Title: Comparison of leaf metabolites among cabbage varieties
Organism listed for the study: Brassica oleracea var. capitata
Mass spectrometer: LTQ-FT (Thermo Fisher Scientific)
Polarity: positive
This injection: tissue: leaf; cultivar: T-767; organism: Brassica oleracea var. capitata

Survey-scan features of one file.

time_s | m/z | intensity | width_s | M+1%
948 | 470.356 | 2.4e4 | 65 | -
948 | 539.625 | 1.6e4 | 54 | -
948 | 381.035 | 1.5e4 | 16 | -
948 | 195.087 | 1.4e4 | 24 | -
950 | 469.360 | 4.5e3 | 21 | -
952 | 308.269 | 1.3e4 | 12 | -
952 | 391.284 | 1.3e4 | 45 | -
952 | 380.036 | 1.1e4 | 16 | -
954 | 256.174 | 2.6e4 | 8 | -
954 | 1146.752 | 2.5e4 | 98 | 68
954 | 249.206 | 1.7e4 | 18 | -
954 | 224.012 | 9.8e3 | 65 | -
954 | 1118.764 | 5.7e3 | 23 | -
956 | 284.206 | 3.9e4 | 8 | -
956 | 266.233 | 3.5e4 | 16 | -
956 | 540.946 | 3.2e4 | 76 | -
956 | 198.185 | 1.5e4 | 33 | -
956 | 382.029 | 1.5e4 | 36 | -
956 | 540.592 | 7.6e3 | 22 | -
956 | 256.172 | 6.9e3 | 12 | -
961 | 308.000 | 1.2e4 | 43 | -
961 | 215.849 | 9.8e3 | 10 | -
963 | 359.749 | 1.2e4 | 34 | -
965 | 819.416 | 8.0e3 | 15 | -
967 | 381.035 | 1.9e4 | 21 | -
967 | 773.175 | 1.8e4 | 8 | -
967 | 309.997 | 1.1e4 | 45 | -
967 | 810.953 | 6.7e3 | 41 | -
968 | 532.159 | 1.6e4 | 13 | -
968 | 224.185 | 1.4e4 | 13 | -
968 | 269.813 | 1.3e4 | 38 | -
968 | 539.607 | 1.0e4 | 27 | -
970 | 249.206 | 1.7e4 | 27 | -
970 | 1139.650 | 1.0e4 | 40 | -
970 | 611.276 | 4.5e3 | 11 | -
973 | 541.280 | 1.4e4 | 90 | -
975 | 810.937 | 1.2e4 | 117 | -
975 | 469.339 | 7.3e3 | 98 | -
977 | 540.946 | 3.6e4 | 34 | -
977 | 294.263 | 1.1e4 | 48 | -
977 | 223.587 | 7.4e3 | 16 | -
979 | 224.185 | 1.8e4 | 15 | -
979 | 818.913 | 1.3e4 | 66 | -
979 | 1497.794 | 8.6e3 | 15 | -
981 | 551.351 | 2.3e4 | 53 | -
981 | 381.035 | 1.7e4 | 9 | -
981 | 294.263 | 1.1e4 | 26 | -
981 | 834.907 | 9.7e3 | 30 | -
983 | 207.158 | 5.5e3 | 12 | -
986 | 611.264 | 6.9e3 | 16 | -
986 | 811.439 | 5.2e3 | 18 | -
986 | 282.279 | 5.1e3 | 14 | -
988 | 356.104 | 2.8e4 | 5 | -
988 | 448.189 | 1.6e4 | 8 | -
988 | 195.087 | 1.5e4 | 39 | -
988 | 448.181 | 1.2e4 | 12 | -
988 | 1140.655 | 7.5e3 | 23 | -
988 | 834.407 | 7.2e3 | 12 | -
990 | 377.032 | 1.2e4 | 110 | -
990 | 143.118 | 1.1e4 | 41 | -
993 | 638.280 | 1.4e4 | 17 | -
993 | 1125.681 | 9.3e3 | 31 | -
993 | 610.305 | 6.1e3 | 15 | -
993 | 266.235 | 4.2e3 | 15 | -
995 | 372.128 | 3.8e4 | 12 | -
995 | 963.376 | 2.1e4 | 12 | 69
995 | 249.206 | 1.7e4 | 17 | -
997 | 987.462 | 1.6e4 | 12 | 146
997 | 355.109 | 1.2e4 | 15 | -
997 | 294.263 | 1.2e4 | 21 | -
999 | 382.029 | 1.7e4 | 51 | -
1001 | 540.612 | 3.1e4 | 35 | -
1001 | 308.000 | 9.7e3 | 50 | -
1001 | 207.159 | 6.4e3 | 27 | -
1001 | 1123.596 | 6.0e3 | 24 | -
1001 | 223.584 | 5.3e3 | 18 | -
1003 | 381.035 | 2.3e4 | 23 | -
1003 | 818.411 | 1.6e4 | 82 | -
1003 | 1495.727 | 1.5e4 | 194 | -
1003 | 812.418 | 1.1e4 | 12 | -
1003 | 1102.623 | 8.0e3 | 28 | -
1003 | 1118.763 | 7.3e3 | 21 | -
1005 | 376.042 | 3.4e4 | 302 | -
1005 | 142.097 | 9.2e3 | 10 | -
1005 | 359.750 | 9.1e3 | 13 | -
1007 | 469.353 | 3.3e4 | 18 | -
1007 | 224.185 | 1.9e4 | 18 | -
1007 | 382.029 | 1.5e4 | 17 | -
1007 | 267.236 | 6.8e3 | 18 | -
1009 | 810.875 | 3.3e4 | 309 | 20
1009 | 1146.753 | 2.6e4 | 20 | 63
1009 | 1118.644 | 1.7e4 | 140 | -
1009 | 198.185 | 1.6e4 | 19 | -
1009 | 539.622 | 1.2e4 | 13 | -
1009 | 223.589 | 9.4e3 | 25 | -
1011 | 235.176 | 4.1e4 | 79 | -
1011 | 195.087 | 1.4e4 | 28 | -
1011 | 143.117 | 9.2e3 | 24 | -
1014 | 469.353 | 3.4e4 | 17 | -
1014 | 224.185 | 2.0e4 | 22 | -
1014 | 470.356 | 1.9e4 | 44 | -
1014 | 551.853 | 1.8e4 | 55 | -
1014 | 810.436 | 1.6e4 | 116 | -
1016 | 381.035 | 2.1e4 | 18 | -
1016 | 541.281 | 1.2e4 | 14 | -
1016 | 224.011 | 1.1e4 | 30 | -
1016 | 380.037 | 1.1e4 | 30 | -
1020 | 300.201 | 2.6e4 | 7 | -
1020 | 379.029 | 1.2e4 | 27 | -
1022 | 382.029 | 1.7e4 | 30 | -
1022 | 1139.647 | 1.2e4 | 20 | -
1022 | 199.029 | 1.1e4 | 35 | -
1022 | 391.284 | 1.1e4 | 41 | -
1023 | 381.035 | 2.0e4 | 13 | -
1023 | 612.207 | 1.9e4 | 44 | -
1023 | 143.118 | 9.7e3 | 21 | -
1025 | 206.097 | 1.7e4 | 8 | -
1025 | 195.087 | 1.6e4 | 10 | -
1025 | 1121.730 | 1.4e4 | 34 | -
1025 | 610.211 | 1.3e4 | 46 | -
1028 | 653.131 | 4.2e4 | 8 | 18
1028 | 573.200 | 2.6e4 | 8 | -
1028 | 670.155 | 2.0e4 | 8 | -
1028 | 223.591 | 1.0e4 | 54 | -
1030 | 235.183 | 3.7e4 | 10 | -
1030 | 371.106 | 2.0e4 | 9 | -
1031 | 1035.448 | 2.0e4 | 14 | 69
1031 | 834.181 | 1.8e4 | 9 | -
1033 | 483.106 | 3.6e4 | 14 | -
1033 | 948.209 | 2.9e4 | 8 | 54
1033 | 466.107 | 2.8e4 | 17 | 30
1033 | 1074.367 | 1.9e4 | 14 | -
1033 | 834.155 | 1.2e4 | 7 | -
1035 | 817.130 | 4.2e4 | 11 | 30
1035 | 897.129 | 3.7e4 | 9 | -
1035 | 935.245 | 3.5e4 | 9 | -
1035 | 555.052 | 3.3e4 | 14 | -
1035 | 931.161 | 2.7e4 | 11 | 39
1035 | 224.185 | 2.1e4 | 16 | -
1035 | 449.055 | 2.0e4 | 11 | -
1035 | 249.206 | 1.9e4 | 18 | -
1035 | 914.134 | 1.9e4 | 8 | -
1035 | 931.128 | 1.6e4 | 9 | -
1035 | 914.104 | 1.5e4 | 11 | -
1037 | 1034.444 | 3.0e4 | 11 | 124
1039 | 1118.764 | 9.0e3 | 16 | -
1042 | 469.353 | 2.2e4 | 7 | -
1042 | 810.955 | 9.1e3 | 11 | -
1042 | 610.304 | 5.5e3 | 23 | -
1044 | 198.185 | 1.5e4 | 20 | -
1044 | 469.339 | 8.0e3 | 47 | -
1046 | 324.207 | 9.1e3 | 25 | -
1046 | 199.029 | 8.7e3 | 18 | -
1048 | 249.206 | 1.9e4 | 11 | -
1048 | 381.035 | 1.9e4 | 25 | -
1048 | 1102.622 | 8.4e3 | 27 | -
1050 | 380.037 | 1.4e4 | 51 | -
1050 | 308.000 | 1.2e4 | 13 | -
1052 | 469.353 | 3.8e4 | 14 | -
1052 | 549.181 | 3.3e4 | 13 | -
1052 | 566.187 | 2.7e4 | 11 | -
1052 | 566.217 | 1.8e4 | 11 | -
1052 | 610.273 | 1.5e4 | 25 | -
1052 | 382.029 | 1.3e4 | 14 | -
1052 | 571.163 | 1.1e4 | 9 | -
1052 | 142.097 | 8.6e3 | 52 | -
1055 | 351.166 | 4.2e4 | 11 | -
1055 | 1118.793 | 5.8e3 | 13 | -
1057 | 143.118 | 1.3e4 | 30 | -
1059 | 379.029 | 1.1e4 | 111 | -
1060 | 702.266 | 1.5e4 | 10 | -
1060 | 609.235 | 7.6e3 | 19 | -
1064 | 376.042 | 3.4e4 | 84 | -
1064 | 198.185 | 1.5e4 | 68 | -
1064 | 215.849 | 9.2e3 | 29 | -
1066 | 1139.653 | 1.7e4 | 20 | -
1066 | 1147.755 | 1.5e4 | 39 | -
1066 | 267.236 | 7.8e3 | 25 | -
1069 | 224.185 | 2.0e4 | 40 | -
1069 | 249.206 | 1.9e4 | 17 | -
1069 | 818.912 | 1.6e4 | 13 | -
1069 | 539.627 | 1.2e4 | 15 | -
1069 | 1119.649 | 1.2e4 | 20 | -
1071 | 469.353 | 4.1e4 | 60 | -
1071 | 610.304 | 9.2e3 | 19 | -
1071 | 391.284 | 9.1e3 | 28 | -
1073 | 381.035 | 2.4e4 | 20 | -
1075 | 549.181 | 2.0e4 | 13 | -
1075 | 195.087 | 1.4e4 | 62 | -
1075 | 308.000 | 1.3e4 | 15 | -
1075 | 269.816 | 1.2e4 | 21 | -
1075 | 143.118 | 1.1e4 | 22 | -
1075 | 223.591 | 1.1e4 | 71 | -
1075 | 566.187 | 5.7e3 | 8 | -
1077 | 531.170 | 3.4e4 | 15 | -
1077 | 612.289 | 7.6e3 | 41 | -
1077 | 378.017 | 5.5e3 | 15 | -
1079 | 382.029 | 1.6e4 | 58 | -
1079 | 540.604 | 1.0e4 | 15 | -
1079 | 376.021 | 4.3e3 | 14 | -
1081 | 267.236 | 9.8e3 | 19 | -
1084 | 1146.752 | 2.6e4 | 34 | -
1084 | 551.351 | 2.1e4 | 25 | -
1084 | 1118.766 | 5.9e3 | 26 | -
1086 | 539.620 | 1.4e4 | 18 | -
1086 | 1121.730 | 1.3e4 | 23 | -
1086 | 610.237 | 6.8e3 | 12 | -
1088 | 407.101 | 1.6e4 | 9 | -
1088 | 407.094 | 1.3e4 | 9 | -
1088 | 1119.641 | 9.1e3 | 17 | -
1089 | 470.356 | 1.9e4 | 47 | -
1091 | 344.134 | 1.3e4 | 7 | -
1093 | 378.039 | 3.6e4 | 223 | -
1093 | 386.047 | 2.9e4 | 10 | -
1093 | 381.035 | 2.5e4 | 30 | -
1093 | 386.041 | 2.3e4 | 8 | -
1093 | 1140.655 | 7.4e3 | 13 | -
1093 | 172.133 | 6.7e3 | 24 | -
1099 | 339.105 | 2.5e4 | 11 | -
1099 | 339.100 | 2.0e4 | 10 | -
1099 | 469.348 | 8.9e3 | 32 | -
1101 | 224.185 | 2.0e4 | 26 | -
1101 | 143.117 | 1.1e4 | 21 | -
1101 | 810.452 | 7.7e3 | 23 | 99
1103 | 195.087 | 1.4e4 | 20 | -
1103 | 380.040 | 1.1e4 | 59 | -
1106 | 372.127 | 1.6e4 | 5 | -
1106 | 919.249 | 1.6e4 | 6 | -
1106 | 811.902 | 1.1e4 | 16 | -
1109 | 441.099 | 4.3e4 | 6 | -
1109 | 344.116 | 2.0e4 | 8 | -
1112 | 372.128 | 3.9e4 | 11 | -
1112 | 387.127 | 2.3e4 | 15 | -
1112 | 294.263 | 1.6e4 | 9 | -
1112 | 406.164 | 1.5e4 | 23 | -
1112 | 142.097 | 7.2e3 | 19 | -
1113 | 223.593 | 1.0e4 | 30 | -
1113 | 377.047 | 8.6e3 | 16 | -
1115 | 388.254 | 3.1e4 | 7 | -
1115 | 700.249 | 2.4e4 | 12 | -
1115 | 609.234 | 6.2e3 | 14 | -
1118 | 143.118 | 1.3e4 | 13 | -
1118 | 324.207 | 1.2e4 | 41 | -
1120 | 551.852 | 1.5e4 | 72 | -
1122 | 1049.951 | 2.7e4 | 11 | -
1122 | 479.064 | 1.2e4 | 9 | -
1122 | 513.114 | 6.9e3 | 14 | -
1124 | 574.024 | 2.7e4 | 12 | -
1124 | 877.144 | 2.5e4 | 9 | -
1124 | 974.116 | 1.5e4 | 9 | -
1124 | 195.087 | 1.2e4 | 16 | -
1124 | 1101.736 | 1.0e4 | 20 | -
1124 | 1102.625 | 7.7e3 | 14 | -
1126 | 249.206 | 2.0e4 | 47 | -
1126 | 207.159 | 9.1e3 | 36 | -
1126 | 878.176 | 8.4e3 | 9 | -
1127 | 1049.450 | 1.7e4 | 14 | 71
1129 | 224.185 | 1.7e4 | 11 | -
1129 | 143.118 | 8.3e3 | 16 | -
1132 | 195.087 | 1.4e4 | 26 | -
1134 | 457.114 | 2.4e4 | 11 | -
1134 | 382.029 | 2.0e4 | 23 | -
1136 | 469.353 | 4.0e4 | 15 | -
1136 | 387.119 | 1.7e4 | 10 | -
1136 | 818.914 | 1.3e4 | 11 | -
1136 | 199.029 | 1.2e4 | 44 | -
1136 | 613.139 | 1.1e4 | 11 | -
1136 | 812.414 | 9.8e3 | 23 | -
1138 | 613.102 | 2.6e4 | 8 | -
1138 | 249.206 | 1.8e4 | 20 | -
1138 | 309.997 | 1.2e4 | 16 | -
1138 | 369.115 | 1.1e4 | 11 | -
1140 | 556.184 | 2.1e4 | 10 | -
1140 | 198.185 | 1.6e4 | 24 | -
1142 | 1102.623 | 8.7e3 | 8 | -
1144 | 358.095 | 3.1e4 | 8 | -
1144 | 539.626 | 1.5e4 | 10 | -
1144 | 359.752 | 1.3e4 | 8 | -
1144 | 539.615 | 1.1e4 | 10 | -
1147 | 294.263 | 1.2e4 | 10 | -
1147 | 540.926 | 6.1e3 | 12 | -
1149 | 477.231 | 3.5e4 | 8 | -
1149 | 224.185 | 1.8e4 | 27 | -
1150 | 142.097 | 8.7e3 | 26 | -
1150 | 224.012 | 7.2e3 | 38 | -
1152 | 381.035 | 2.2e4 | 17 | -
1154 | 432.280 | 3.1e4 | 10 | -
1156 | 225.074 | 1.9e4 | 10 | -
1156 | 382.029 | 1.8e4 | 19 | -
1156 | 143.118 | 9.6e3 | 27 | -
1156 | 379.029 | 8.4e3 | 46 | -
1156 | 810.954 | 7.9e3 | 36 | -
1158 | 198.185 | 1.2e4 | 22 | -
1158 | 811.902 | 1.1e4 | 51 | -
1158 | 235.173 | 6.2e3 | 40 | -
1160 | 556.096 | 3.6e4 | 10 | -
1160 | 266.102 | 2.9e4 | 6 | -
1160 | 225.074 | 1.9e4 | 8 | -
1160 | 1104.702 | 1.1e4 | 31 | -
1160 | 469.339 | 7.8e3 | 30 | -
1162 | 790.236 | 3.1e4 | 12 | -
1162 | 790.260 | 2.9e4 | 10 | -
1162 | 995.401 | 2.8e4 | 10 | -
1162 | 1003.473 | 2.8e4 | 12 | 85
1162 | 457.091 | 2.3e4 | 16 | -
1162 | 387.119 | 8.2e3 | 13 | -
1164 | 541.281 | 1.9e4 | 28 | -
1164 | 294.263 | 1.3e4 | 15 | -
1166 | 195.087 | 1.3e4 | 35 | -
1166 | 223.590 | 1.2e4 | 30 | -
1166 | 380.039 | 1.1e4 | 34 | -
1166 | 378.072 | 6.0e3 | 16 | -
1166 | 249.201 | 5.0e3 | 24 | -
1168 | 387.192 | 1.8e4 | 8 | -
1170 | 1139.651 | 1.2e4 | 53 | -
1172 | 249.206 | 1.9e4 | 21 | -
1172 | 143.118 | 1.2e4 | 13 | -
1176 | 531.170 | 2.8e4 | 6 | -
1176 | 198.185 | 1.2e4 | 10 | -
1176 | 172.133 | 8.3e3 | 27 | -
1176 | 611.264 | 5.9e3 | 22 | -
1180 | 249.206 | 1.7e4 | 15 | -
1182 | 469.353 | 4.0e4 | 30 | -
1182 | 381.035 | 2.3e4 | 22 | -
1182 | 382.029 | 1.8e4 | 38 | -
1182 | 224.182 | 8.4e3 | 13 | -
1182 | 236.114 | 7.8e3 | 18 | -
1184 | 387.128 | 3.3e4 | 7 | -
1184 | 266.235 | 8.3e3 | 15 | -
1186 | 641.270 | 1.4e4 | 61 | -
1186 | 551.852 | 1.1e4 | 33 | -
1186 | 1102.618 | 7.2e3 | 50 | -
1189 | 322.092 | 2.1e4 | 13 | -
1189 | 198.185 | 1.3e4 | 13 | -
1189 | 359.749 | 1.2e4 | 49 | -
1189 | 308.000 | 8.5e3 | 21 | -
1191 | 195.088 | 1.1e4 | 32 | -
1193 | 556.105 | 4.3e4 | 10 | -
1193 | 381.035 | 2.3e4 | 20 | -
1193 | 539.616 | 1.3e4 | 53 | -
1193 | 540.925 | 5.5e3 | 13 | -
1195 | 539.630 | 1.3e4 | 32 | -
1195 | 812.417 | 1.2e4 | 33 | -
1197 | 249.206 | 1.5e4 | 11 | -
1197 | 539.626 | 1.3e4 | 49 | -
1199 | 269.812 | 1.2e4 | 34 | -
1199 | 810.452 | 8.6e3 | 33 | -
1202 | 198.185 | 1.3e4 | 9 | -
1202 | 308.000 | 8.4e3 | 11 | -
1204 | 531.109 | 4.1e4 | 6 | -
1204 | 610.273 | 2.2e4 | 81 | -
1204 | 377.045 | 9.7e3 | 18 | -
1204 | 1104.705 | 9.5e3 | 30 | -
1206 | 612.207 | 2.1e4 | 79 | 30
1206 | 726.359 | 1.6e4 | 33 | -
1206 | 610.304 | 8.7e3 | 55 | -
1206 | 469.339 | 6.7e3 | 15 | -
1208 | 249.206 | 2.2e4 | 10 | -
1208 | 198.185 | 1.1e4 | 21 | -
1210 | 540.946 | 3.8e4 | 25 | -
1210 | 381.035 | 2.5e4 | 33 | -
1210 | 195.087 | 1.1e4 | 13 | -
1210 | 199.029 | 1.1e4 | 34 | -
1210 | 223.594 | 9.6e3 | 23 | -
1212 | 339.107 | 3.0e4 | 9 | -
1212 | 811.878 | 8.9e3 | 15 | -
1215 | 224.185 | 2.0e4 | 36 | -
1215 | 1118.764 | 9.9e3 | 13 | -
1215 | 143.118 | 9.8e3 | 19 | -
1217 | 269.809 | 1.3e4 | 34 | -
1219 | 811.902 | 1.2e4 | 27 | -
1221 | 611.263 | 8.7e3 | 24 | -
1223 | 308.100 | 2.3e4 | 8 | -
1225 | 308.104 | 2.6e4 | 10 | -
1225 | 341.133 | 2.1e4 | 6 | -
1225 | 249.206 | 1.8e4 | 21 | -
1225 | 380.037 | 1.4e4 | 29 | -
1225 | 811.440 | 8.5e3 | 16 | -
1226 | 531.170 | 2.5e4 | 8 | -
1226 | 772.228 | 1.7e4 | 10 | -
1226 | 493.117 | 1.0e4 | 14 | -
1226 | 143.117 | 9.5e3 | 21 | -
1229 | 251.080 | 3.3e4 | 8 | -
1229 | 294.263 | 1.6e4 | 81 | -
1229 | 495.113 | 1.4e4 | 43 | -
1233 | 496.105 | 2.7e4 | 9 | -
1233 | 198.185 | 1.5e4 | 23 | -
1233 | 513.131 | 1.4e4 | 9 | -
1233 | 1123.594 | 6.9e3 | 14 | -
1235 | 540.593 | 7.0e3 | 22 | -
1237 | 249.206 | 2.4e4 | 22 | -
1237 | 224.185 | 2.1e4 | 30 | -
1237 | 1104.706 | 9.2e3 | 20 | -
1239 | 654.259 | 3.0e4 | 6 | -
1239 | 1495.737 | 1.8e4 | 153 | -
1239 | 612.289 | 9.0e3 | 24 | -
1241 | 539.621 | 1.9e4 | 12 | -
1244 | 418.019 | 2.3e4 | 8 | -
1244 | 369.117 | 2.0e4 | 10 | -
1244 | 269.813 | 1.6e4 | 14 | -
